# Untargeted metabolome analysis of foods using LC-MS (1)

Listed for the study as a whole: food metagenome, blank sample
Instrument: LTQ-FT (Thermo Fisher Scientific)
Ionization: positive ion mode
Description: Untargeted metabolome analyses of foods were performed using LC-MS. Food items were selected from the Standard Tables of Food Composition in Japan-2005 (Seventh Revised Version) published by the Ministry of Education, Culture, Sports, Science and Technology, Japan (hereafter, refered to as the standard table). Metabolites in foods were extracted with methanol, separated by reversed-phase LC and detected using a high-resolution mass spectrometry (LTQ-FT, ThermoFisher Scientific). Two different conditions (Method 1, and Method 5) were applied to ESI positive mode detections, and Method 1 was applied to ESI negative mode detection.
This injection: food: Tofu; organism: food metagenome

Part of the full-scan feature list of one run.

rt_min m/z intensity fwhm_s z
86.58 369.263 2.0e4 19 -
86.62 598.379 6.2e4 22 1
86.74 966.541 2.5e4 17 1
86.74 473.363 2.1e4 20 1
86.79 952.525 3.9e4 20 1
86.79 957.481 3.1e4 20 1
86.79 935.501 2.9e4 20 1
87.27 557.456 9.4e4 30 1
87.51 624.396 2.1e4 24 1
87.59 925.516 5.6e4 24 1
87.81 1029.745 1.8e4 70 1
87.99 969.542 8.0e4 25 1
88.38 267.172 3.6e4 24 1
88.43 279.232 6.9e4 27 1
88.43 737.460 4.5e4 73 -
88.43 731.552 1.9e4 74 1
88.68 620.393 2.1e4 26 1
88.72 1039.674 2.0e4 40 1
88.75 936.568 3.0e4 44 1
89.03 892.541 5.6e4 43 -
89.03 545.383 3.0e4 67 1
89.03 893.532 2.7e4 40 -
89.03 738.463 1.9e4 70 1
89.09 716.530 1.5e5 74 1
89.09 721.486 1.0e5 74 1
89.09 730.549 4.3e4 67 -
89.09 563.394 2.6e4 67 1
89.34 848.498 5.7e4 36 1
89.61 804.489 7.0e4 44 1
89.65 959.497 1.2e5 28 1
89.65 968.558 8.9e4 28 1
89.65 975.470 5.4e4 25 1
89.65 1109.624 3.7e4 21 1
89.65 555.316 3.1e4 21 2
89.71 457.368 2.9e4 21 1
89.77 277.216 3.1e4 25 1
89.87 332.279 3.3e4 387 -
89.97 760.463 6.3e4 41 1
90.01 299.258 1.9e4 44 1
90.06 848.575 3.3e4 164 1
90.11 410.290 2.2e4 21 1
90.28 716.438 5.5e4 38 1
90.28 281.247 2.4e4 52 1
90.64 672.410 4.1e4 41 1
90.74 700.448 3.7e4 23 1
90.74 399.251 2.7e4 26 1
90.93 628.385 2.8e4 36 1
91.19 788.506 7.7e4 121 1
91.33 277.216 3.0e4 24 1
91.37 847.553 2.6e4 57 -
91.41 317.208 2.2e4 21 -
91.70 522.248 3.3e4 21 1
91.70 536.265 2.0e4 24 1
92.02 714.514 2.4e4 194 -
92.16 297.242 7.7e4 490 1
92.54 557.358 5.2e4 18 1
92.86 679.348 4.5e4 21 1
93.29 846.549 5.5e4 94 1
93.41 927.531 5.2e4 25 1
93.50 279.159 2.4e4 48 1
94.12 786.490 8.5e4 50 1
94.60 647.489 3.0e4 74 1
94.60 283.263 2.5e4 634 1
94.64 629.478 4.4e4 65 1
94.64 705.491 4.3e4 68 1
94.64 700.537 3.8e4 61 -
94.64 721.466 1.9e4 74 -
94.87 770.493 2.5e4 37 1
95.10 886.626 3.8e4 91 1
95.64 353.268 5.1e4 28 1
95.64 647.538 2.7e4 19 1
95.84 695.343 1.5e5 22 1
95.94 533.358 2.4e4 21 1
96.07 1040.611 2.3e4 33 -
96.29 792.529 1.8e4 110 1
96.35 359.261 3.6e4 1187 -
96.39 714.513 7.6e4 87 1
96.39 719.455 3.8e4 137 -
96.39 353.268 2.5e4 42 -
96.42 996.606 5.5e4 39 1
96.42 728.543 2.4e4 96 1
96.46 790.523 1.6e5 120 1
96.46 542.406 1.9e4 35 1
96.52 626.410 2.3e4 23 -
96.71 952.578 7.2e4 40 1
96.77 345.282 2.3e4 338 -
96.82 655.347 4.9e4 22 1
96.82 645.474 2.7e4 126 1
96.87 403.233 5.7e4 22 1
96.97 908.553 7.3e4 39 1
97.08 327.271 1.4e5 192 1
97.19 864.525 5.5e4 39 1
97.28 624.388 4.3e4 45 1
97.38 870.632 2.1e4 76 -
97.49 820.500 5.1e4 36 1
97.67 520.269 1.3e5 21 1
97.67 506.254 9.9e4 21 1
97.67 573.296 9.1e4 21 1
97.67 489.227 7.2e4 21 1
97.67 559.280 3.7e4 21 1
97.67 534.286 3.6e4 21 1
97.79 703.476 8.3e4 129 1
97.79 776.474 4.1e4 41 1
97.90 712.540 9.0e4 109 1
97.96 545.384 2.9e4 125 -
98.01 324.289 4.9e4 24 1
98.01 732.448 3.0e4 37 1
98.13 697.508 3.1e4 83 -
98.37 540.389 2.3e4 30 1
98.37 554.405 1.9e4 32 1
98.37 688.421 1.9e4 38 -
98.45 445.120 2.4e4 20 1
98.45 741.348 1.9e4 16 1
98.66 632.393 4.1e4 66 1
98.66 701.463 2.5e4 93 1
98.93 1033.717 2.2e4 80 1
98.99 1029.787 2.5e4 65 -
99.09 1028.768 4.3e4 85 -
99.17 639.543 2.9e4 18 -
99.21 786.491 2.4e4 112 -
99.33 649.559 3.1e4 24 1
99.33 355.284 2.9e4 24 -
99.70 671.343 1.4e5 20 1
99.80 639.544 3.7e4 26 1
99.92 467.327 1.0e5 20 1
100.08 667.607 2.8e4 44 1
100.18 663.447 2.6e4 120 -
100.21 884.646 5.8e4 21 1
100.21 708.508 5.7e4 35 -
100.21 875.591 4.3e4 35 1
100.21 747.522 3.7e4 37 1
100.21 614.485 2.2e4 36 1
100.21 882.614 2.1e4 13 -
100.26 694.487 8.4e4 35 1
100.26 719.449 7.8e4 32 1
100.26 570.459 3.7e4 35 1
100.26 854.599 3.7e4 46 1
100.26 563.395 3.2e4 26 1
100.26 891.558 1.8e4 40 -
100.32 751.548 6.6e4 32 1
100.32 726.561 6.6e4 21 1
100.32 697.361 6.1e4 14 1
100.32 408.278 2.7e4 99 -
100.32 546.389 2.4e4 27 -
100.32 733.507 2.3e4 29 1
100.39 649.559 9.1e4 17 1
100.39 961.841 5.2e4 11 1
100.39 709.517 4.6e4 23 -
100.39 426.289 4.4e4 204 -
100.39 355.285 3.6e4 14 -
100.39 440.268 3.3e4 104 -
100.39 458.279 2.8e4 94 -
100.39 454.283 2.2e4 102 -
100.44 1026.750 6.1e4 68 -
100.44 1025.744 5.6e4 61 -
100.44 526.432 4.6e4 36 1
100.44 1038.737 4.0e4 111 1
100.44 249.206 2.7e4 171 -
100.44 1027.780 2.6e4 52 1
100.44 804.496 2.4e4 55 1
100.50 545.384 6.7e4 32 -
100.56 1045.662 2.1e4 40 1
100.62 482.405 3.3e4 33 1
100.62 674.465 2.0e4 17 -
100.66 1024.732 1.0e5 104 -
100.66 1040.754 2.6e4 76 -
100.66 732.456 1.9e4 13 -
100.70 778.495 5.1e4 15 -
100.70 1029.678 3.7e4 51 1
100.70 1031.698 3.1e4 61 1
100.70 761.469 2.8e4 17 -
100.73 726.509 3.4e4 28 -
100.73 671.344 2.5e4 20 -
100.73 438.379 1.9e4 38 -
100.77 712.474 2.8e4 21 -
100.91 883.637 4.6e4 50 -
100.91 542.406 2.8e4 27 1
100.91 422.294 2.1e4 159 -
100.96 751.462 4.4e4 17 1
100.96 717.447 2.1e4 39 -
100.96 733.493 1.9e4 28 -
101.00 637.307 2.8e4 11 -
101.05 882.631 8.9e4 50 -
101.05 873.570 7.2e4 46 1
101.05 692.453 3.7e4 11 -
101.05 654.332 3.1e4 11 -
101.05 457.369 3.0e4 16 -
101.05 706.485 2.9e4 16 -
101.09 694.539 5.8e4 21 1
101.09 627.462 5.1e4 21 1
101.09 889.543 3.6e4 41 1
101.09 815.568 2.8e4 60 1
101.13 570.460 1.9e4 29 -
101.18 592.548 6.2e4 16 1
101.18 1023.730 2.9e4 131 -
101.18 632.396 1.9e4 76 -
101.22 866.603 6.6e4 125 1
101.22 880.616 3.7e4 120 1
101.22 740.530 3.4e4 38 1
101.27 951.838 1.9e4 74 -
101.31 682.527 9.7e4 19 1
101.31 629.479 7.9e4 19 1
101.31 630.480 3.0e4 29 -
101.37 701.462 1.0e5 43 1
101.37 717.435 4.7e4 53 1
101.37 561.380 2.9e4 27 -
101.37 661.469 2.8e4 101 -
101.43 749.533 4.6e4 46 1
101.43 1020.708 3.6e4 181 -
101.43 693.456 3.0e4 55 -
101.43 448.363 2.0e4 17 -
101.55 654.457 4.6e4 11 -
101.55 1036.724 2.1e4 137 1
101.61 764.515 4.8e4 10 1
101.61 592.420 3.4e4 12 1
101.65 679.482 4.8e4 29 -
101.65 606.437 3.5e4 14 -
101.65 575.396 2.3e4 14 -
101.69 336.326 5.4e4 16 1
101.69 724.488 3.6e4 21 1
101.69 710.443 2.8e4 14 1
101.69 198.185 2.5e4 214 1
101.74 712.540 6.2e4 62 1
101.78 541.368 2.7e4 17 -
101.78 700.524 1.9e4 24 -
101.82 280.263 2.9e4 20 -
101.86 1021.714 2.1e4 135 -
101.86 1018.700 1.9e4 37 -
101.92 443.328 1.1e5 14 1
101.92 840.619 3.3e4 59 1
101.98 300.290 8.4e4 16 1
101.98 738.514 2.3e4 60 -
102.02 799.516 7.6e4 16 1
102.02 848.592 2.8e4 20 1
102.02 834.563 2.4e4 42 1
102.07 639.557 7.4e4 119 1
102.13 694.464 1.0e5 22 -
102.13 645.473 9.3e4 37 1
102.13 685.468 6.1e4 37 -
102.13 663.488 2.4e4 42 -
102.13 715.421 2.4e4 32 1
102.13 677.468 2.0e4 27 -
102.13 716.572 1.9e4 30 -
102.20 708.500 1.2e5 25 1
102.20 878.588 8.2e4 23 1
102.20 747.518 3.4e4 52 -
102.20 700.448 2.9e4 21 -
102.27 702.551 7.8e4 30 -
102.27 554.177 6.4e4 16 1
102.27 519.140 4.5e4 16 -
102.27 641.567 2.0e4 118 -
102.27 614.738 1.9e4 286 -
102.32 678.496 1.4e5 28 1
102.32 653.577 9.7e4 16 1
102.32 887.807 6.6e4 14 1
102.32 951.845 5.6e4 22 1
102.32 1250.155 5.6e4 10 1
102.32 1022.720 5.3e4 174 -
102.32 1008.738 4.6e4 87 1
102.32 643.458 4.0e4 44 1
102.32 1006.724 4.0e4 174 1
102.32 707.515 2.0e4 20 -
102.35 683.453 6.0e4 22 1
102.35 838.606 4.1e4 45 1
102.35 267.268 4.0e4 41 1
102.35 843.093 2.0e4 137 -
102.40 692.512 1.2e5 45 1
102.40 610.185 5.5e4 62 1
102.40 469.343 4.4e4 13 -
102.40 870.631 4.2e4 50 1
102.40 862.568 2.7e4 17 -
102.40 545.384 2.4e4 25 -
102.40 1004.711 2.4e4 150 1
102.40 686.483 2.2e4 25 -
102.40 609.450 2.0e4 17 -
102.40 876.587 2.0e4 73 -
102.48 740.529 2.6e4 34 1
102.48 542.406 1.9e4 29 -
102.54 651.575 1.4e5 18 1
102.54 963.861 1.3e5 18 -
102.54 357.300 4.6e4 18 -
102.54 965.862 4.2e4 18 -
102.54 636.485 2.7e4 22 1
102.54 587.432 2.7e4 33 1
102.54 754.548 2.5e4 26 1
102.63 629.479 5.2e4 32 1
102.63 703.461 3.7e4 23 -
102.69 326.305 3.3e4 15 -
102.76 687.481 8.9e4 32 1
102.76 529.389 5.8e4 27 1
102.76 710.577 3.3e4 15 -
102.76 352.321 2.9e4 23 -
102.76 884.645 2.1e4 57 -
102.76 624.201 2.1e4 62 -
102.76 547.400 2.0e4 18 -
102.82 625.558 3.1e4 10 -
102.82 1036.732 1.9e4 74 -
102.88 583.400 4.8e4 16 1
102.88 377.229 2.5e4 16 -
102.93 676.479 5.0e4 20 1
102.93 659.453 2.6e4 29 1
102.97 690.496 1.1e5 34 1
102.97 704.520 2.0e4 13 -
103.03 1024.756 2.9e4 13 -
103.03 1015.710 2.4e4 109 1
103.10 738.513 2.2e4 25 -
103.16 574.433 5.3e4 13 1
103.16 752.530 3.8e4 36 1
103.16 1010.760 2.8e4 71 -
103.16 588.446 2.1e4 23 -
103.24 711.541 4.6e4 23 -
103.24 1018.714 2.2e4 167 1
103.24 1021.737 1.9e4 85 -
103.32 866.634 1.0e5 53 -
103.32 852.622 9.1e4 105 1
103.32 880.617 6.8e4 61 1
103.32 712.540 5.8e4 34 1
103.32 357.300 2.9e4 23 -
103.32 894.637 2.5e4 98 1
103.32 858.577 1.9e4 48 -
103.41 645.474 6.1e4 35 -
103.41 698.519 4.2e4 27 -
103.41 878.605 3.2e4 68 1
103.47 709.552 7.2e4 17 -
103.47 663.487 3.3e4 32 1
103.47 764.576 3.1e4 16 -
103.47 627.462 3.1e4 40 1
103.47 776.532 2.8e4 22 -
103.47 563.397 2.8e4 27 1
103.47 750.560 2.3e4 22 -
103.47 721.542 2.2e4 37 -
103.54 545.384 7.5e4 36 1
103.54 701.441 5.7e4 44 1
103.54 733.540 3.3e4 32 1
103.54 871.548 2.3e4 48 1
103.61 601.419 3.2e4 22 -
103.69 516.390 7.4e4 21 1
103.69 518.405 3.4e4 34 1
103.69 722.524 2.7e4 34 -
103.69 502.377 2.1e4 29 -
103.77 750.508 2.7e4 15 -
103.84 871.537 1.9e4 21 -
103.89 862.607 8.0e4 37 1
103.99 848.594 4.7e4 122 1
103.99 876.619 2.1e4 69 1
104.04 878.602 3.3e4 19 -
104.11 678.495 1.6e5 38 1
104.11 683.451 1.2e5 35 1
104.11 661.468 4.8e4 38 1
104.11 699.425 3.6e4 31 1
104.11 588.448 3.5e4 14 1
104.11 643.458 2.2e4 31 1
104.17 706.530 9.9e4 34 1
104.21 836.587 2.7e4 68 1
104.25 674.523 4.6e4 49 1
104.31 459.384 8.4e4 21 1
104.31 441.373 8.0e4 21 1
104.31 688.537 6.4e4 49 1
104.31 500.411 4.5e4 18 1
104.31 753.658 2.7e4 14 1
104.41 860.591 7.5e4 28 1
104.41 846.574 4.3e4 28 1
104.41 530.406 2.4e4 22 -
104.41 874.612 1.9e4 18 -
104.47 700.535 3.0e4 51 1
104.52 714.554 4.0e4 45 1
104.52 857.580 3.0e4 42 1
104.52 705.490 2.4e4 39 -
104.52 880.648 2.0e4 36 1
104.58 256.264 5.6e4 18 -
104.58 568.549 2.0e4 18 -
104.71 523.361 3.4e4 20 1
104.71 518.405 3.4e4 30 1
104.71 532.421 2.4e4 16 -
104.86 698.566 6.0e4 27 1
104.86 516.389 3.6e4 18 -
104.86 689.490 3.3e4 18 -
104.86 685.542 3.0e4 27 -
104.91 628.195 1.6e5 17 1
104.91 850.606 9.6e4 94 -
104.91 855.561 6.3e4 19 -
105.18 224.011 8.3e4 12 -
105.18 535.837 7.5e4 10 -
105.18 494.810 6.5e4 17 -
105.18 558.087 6.2e4 21 1
105.18 370.834 4.6e4 12 -
105.18 720.139 3.5e4 12 -
105.18 637.663 3.0e4 26 -
105.18 169.977 2.5e4 17 -
105.25 303.883 8.6e4 17 -
105.25 182.985 7.9e4 17 -
105.25 520.735 5.1e4 17 -
105.25 258.886 2.0e4 18 -
105.32 324.206 2.4e4 60 -
105.48 453.784 3.6e4 44 -
105.56 471.794 2.0e4 85 1
